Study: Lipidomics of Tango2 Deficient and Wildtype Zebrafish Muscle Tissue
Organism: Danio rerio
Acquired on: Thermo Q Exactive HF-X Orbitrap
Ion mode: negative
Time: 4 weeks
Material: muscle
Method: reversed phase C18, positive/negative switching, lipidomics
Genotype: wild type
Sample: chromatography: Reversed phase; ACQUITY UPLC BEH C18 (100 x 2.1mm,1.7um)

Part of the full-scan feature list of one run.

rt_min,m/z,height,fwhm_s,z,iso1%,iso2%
4.12,434.027,2.7e5,19,-,-,-
4.12,580.364,2.6e5,19,-,-,-
4.14,301.675,5.0e5,12,-,-,-
4.14,520.342,2.5e5,22,-,-,-
4.17,471.025,3.3e5,99,-,-,-
4.17,332.113,2.3e5,12,-,-,-
4.17,215.869,2.2e5,16,-,-,-
4.19,462.300,1.1e6,19,1,30,-
4.19,466.135,5.4e5,18,-,-,-
4.19,455.122,3.4e5,16,-,-,-
4.19,387.025,2.8e5,58,-,-,-
4.21,504.152,7.9e5,19,-,-,-
4.21,529.155,5.1e5,22,-,-,-
4.21,564.129,4.9e5,17,-,-,-
4.21,436.029,2.2e5,13,-,-,-
4.24,511.305,3.8e5,12,-,-,-
4.24,451.019,3.4e5,156,-,-,-
4.24,518.162,2.8e5,16,-,-,-
4.24,332.997,2.8e5,65,-,-,-
4.24,621.305,2.1e5,16,-,-,-
4.26,460.156,3.2e5,10,-,-,-
4.26,453.107,2.6e5,16,-,-,-
4.29,218.915,1.1e6,39,-,-,-
4.29,427.159,7.8e5,15,1,46,-
4.29,512.156,4.7e5,16,-,-,-
4.29,863.601,3.9e5,17,-,-,-
4.29,463.209,2.5e5,12,-,-,-
4.29,271.228,2.2e5,18,-,-,-
4.31,492.069,3.0e6,16,1,33,13
4.31,498.104,1.5e6,17,1,24,51
4.31,486.080,6.3e5,9,-,-,-
4.31,548.087,6.2e5,17,-,-,-
4.31,283.243,5.8e5,15,-,-,-
4.31,437.364,5.7e5,25,-,-,-
4.31,550.085,5.3e5,16,-,-,-
4.31,782.340,3.6e5,9,-,-,-
4.31,851.107,3.2e5,49,-,-,-
4.31,862.529,2.6e5,22,-,-,-
4.31,514.169,2.5e5,10,-,-,-
4.34,863.515,1.0e6,17,-,-,-
